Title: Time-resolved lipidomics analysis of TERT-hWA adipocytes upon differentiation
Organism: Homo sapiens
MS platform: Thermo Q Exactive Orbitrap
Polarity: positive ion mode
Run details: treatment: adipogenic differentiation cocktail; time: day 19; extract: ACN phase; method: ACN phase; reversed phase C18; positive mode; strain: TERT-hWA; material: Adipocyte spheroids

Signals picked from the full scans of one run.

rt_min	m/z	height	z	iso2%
2.70	298.246	2.5e4	-	-
2.70	306.191	2.3e4	-	-
2.70	251.128	2.3e4	-	-
2.74	354.301	1.8e5	-	-
2.74	326.269	1.8e5	-	-
2.74	331.224	1.6e5	-	-
2.74	304.895	1.3e5	-	-
2.74	372.882	8.8e4	-	-
2.74	285.243	3.0e4	-	-
2.74	304.176	2.5e4	-	-
2.74	284.207	2.4e4	-	-
2.74	368.810	2.1e4	-	-
2.79	452.358	1.5e5	-	-
2.79	516.389	4.9e4	-	-
2.79	298.347	4.7e4	-	-
2.79	436.798	2.6e4	-	-
2.83	452.338	1.1e5	-	-
2.83	515.385	5.9e4	-	-
2.83	664.431	5.7e4	-	-
2.83	430.841	5.7e4	-	-
2.83	299.258	4.6e4	-	-
2.83	472.364	3.7e4	-	-
2.83	634.802	2.3e4	-	-
2.88	508.342	6.6e4	-	-
2.88	466.330	6.1e4	-	-
2.88	344.316	5.6e4	-	-
2.88	309.242	2.2e4	-	-
2.88	750.794	2.1e4	-	-
2.88	332.840	2.0e4	-	-
2.92	408.333	1.6e5	-	-
2.92	546.357	5.5e4	-	-
2.92	418.353	4.2e4	-	-
2.92	395.277	3.8e4	-	-
2.92	385.154	3.4e4	-	-
2.92	436.364	3.3e4	-	-
2.92	428.338	3.2e4	-	-
2.92	538.801	2.3e4	-	-
2.97	388.270	9.6e4	-	-
2.97	343.227	8.4e4	-	-
2.97	378.301	7.3e4	-	-
2.97	380.199	4.3e4	-	-
2.97	315.232	4.2e4	-	-
2.97	482.856	3.4e4	-	-
2.97	321.241	2.8e4	-	-
2.97	430.854	2.4e4	-	-
2.97	422.770	2.0e4	-	-
2.97	404.265	2.0e4	-	-
2.97	251.001	1.9e4	-	-
2.97	310.913	1.7e4	-	-
3.01	402.359	1.2e5	-	-
3.01	702.538	6.4e4	1	-
3.01	374.840	4.5e4	-	-
3.01	422.348	3.6e4	-	-
3.01	251.201	2.2e4	-	-
3.01	308.207	1.9e4	-	-
3.05	399.359	1.7e5	-	-
3.05	372.348	3.9e4	-	-
3.05	298.275	3.8e4	-	-
3.05	400.343	3.6e4	-	-
3.05	554.786	2.3e4	-	-
3.10	392.337	5.7e4	-	-
3.10	659.514	3.9e4	-	-
3.10	432.799	2.9e4	-	-
3.10	616.817	2.7e4	-	-
3.10	620.776	2.7e4	-	-
3.10	261.222	2.7e4	-	-
3.10	394.259	2.3e4	-	-
3.10	272.945	2.1e4	-	-
3.10	290.135	1.8e4	-	-
3.14	418.259	7.6e4	-	-
3.14	615.488	6.4e4	-	-
3.14	401.233	6.1e4	-	-
3.14	285.064	3.1e4	-	-
3.14	370.332	2.2e4	-	-
3.19	366.264	3.0e4	-	-
3.19	295.957	2.7e4	-	-
3.19	466.375	2.2e4	-	-
3.23	376.191	1.9e5	-	-
3.23	571.462	8.5e4	-	-
3.23	360.363	6.7e4	-	-
3.23	446.827	3.4e4	-	-
3.23	399.178	3.3e4	-	-
3.23	295.263	2.6e4	-	-
3.23	626.845	2.4e4	-	-
3.23	708.821	2.1e4	-	-
3.28	363.311	1.6e5	-	-
3.28	289.253	8.6e4	-	-
3.28	320.280	7.0e4	-	-
3.28	348.311	5.0e4	-	-
3.28	313.214	3.4e4	-	-
3.28	336.290	3.4e4	-	-
3.28	252.050	2.9e4	-	-
3.28	313.162	2.2e4	-	-
3.32	450.322	1.1e5	1	-
3.32	586.310	9.3e4	-	-
3.32	292.864	5.7e4	-	-
3.32	446.291	4.3e4	-	-
3.32	356.316	3.8e4	-	-
3.32	273.221	3.5e4	-	-
3.32	654.298	3.0e4	-	-
3.32	454.328	2.2e4	-	-
3.37	550.376	1.8e5	-	-
3.37	516.391	1.3e5	-	-
3.37	567.356	1.2e5	-	-
3.37	527.387	9.1e4	-	-
3.37	609.341	8.3e4	-	-
3.37	677.328	5.5e4	-	-
3.37	510.437	3.9e4	-	-
3.37	649.349	3.6e4	-	-
3.37	430.265	3.0e4	-	-
3.41	687.357	9.0e4	-	-
3.41	390.276	8.1e4	-	-
3.41	432.369	5.7e4	-	-
3.41	671.331	5.6e4	-	-
3.41	409.293	5.0e4	-	-
3.41	259.206	4.7e4	-	-
3.41	262.253	3.5e4	-	-
3.41	405.264	2.9e4	-	-
3.41	462.147	2.5e4	-	-
3.41	287.201	2.2e4	-	-
3.46	509.335	1.6e5	-	-
3.50	381.204	1.5e5	-	-
3.50	486.346	1.3e5	-	-
3.50	311.256	1.2e5	-	-
3.50	472.364	1.1e5	-	-
3.50	466.411	6.0e4	-	-
3.50	427.246	3.4e4	-	-
3.50	385.873	2.9e4	-	-
3.50	268.155	2.3e4	-	-
3.55	328.358	1.5e5	1	-
3.55	636.424	1.3e5	1	-
3.55	456.231	1.0e5	-	-
3.55	448.364	8.4e4	-	-
3.55	422.291	7.1e4	-	-
3.55	280.212	3.4e4	-	-
3.55	276.217	2.4e4	-	-
3.59	422.385	1.1e5	1	-
3.59	346.296	4.7e4	-	-
3.59	550.845	2.5e4	-	-
3.59	408.260	2.0e4	-	-
3.64	395.357	1.2e5	-	-
3.64	659.288	1.0e5	-	-
3.64	637.306	8.2e4	-	-
3.64	389.269	2.8e4	-	-
3.64	538.800	2.8e4	-	-
3.64	251.201	2.6e4	-	-
3.64	297.279	2.5e4	-	-
3.64	306.192	2.4e4	-	-
3.69	333.300	1.1e5	-	-
3.69	457.234	3.4e4	-	-
3.69	583.881	2.5e4	-	-
3.69	372.348	2.2e4	-	-
3.69	536.803	2.1e4	-	-
3.73	428.338	1.0e5	-	-
3.73	440.870	8.6e4	-	-
3.73	380.280	8.4e4	-	-
3.73	335.222	6.9e4	-	-
3.73	411.173	4.3e4	-	-
3.73	357.204	3.2e4	-	-
3.73	267.121	2.2e4	-	-
3.77	364.234	2.8e4	-	-
3.77	261.110	2.4e4	-	-
3.77	304.176	2.4e4	-	-
3.77	564.815	2.3e4	-	-
3.82	480.345	1.8e5	1	-
3.82	760.579	7.2e4	-	-
3.86	716.553	1.2e5	-	-
3.86	614.333	8.3e4	-	-
3.86	404.820	2.6e4	-	-
3.91	506.362	3.6e4	-	-
3.91	317.886	2.8e4	-	-
3.95	312.363	1.8e5	1	-
3.95	672.527	1.6e5	-	-
3.95	482.361	1.3e5	-	-
3.95	524.376	8.5e4	-	-
3.95	508.858	6.4e4	-	-
3.95	492.885	4.9e4	-	-
3.95	576.845	4.8e4	-	-
3.95	285.064	3.5e4	-	-
3.95	550.844	2.7e4	-	-
3.95	330.264	2.5e4	-	-
4.00	460.363	1.8e5	-	-
4.00	446.348	1.5e5	-	-
4.00	464.314	8.4e4	-	-
4.00	384.312	6.7e4	-	-
4.00	530.385	5.6e4	-	-
4.00	508.378	4.4e4	-	-
4.00	370.369	3.8e4	-	-
4.00	496.827	3.6e4	-	-
4.00	453.341	3.5e4	-	-
4.00	514.877	2.9e4	-	-
4.00	266.139	2.8e4	-	-
4.00	408.920	2.6e4	-	-
4.00	457.278	2.5e4	-	-
4.00	330.228	2.4e4	-	-
4.04	290.867	1.6e5	-	-
4.04	425.268	1.1e5	-	-
4.04	373.238	1.1e5	-	-
4.04	478.439	7.1e4	-	-
4.04	356.353	6.4e4	-	-
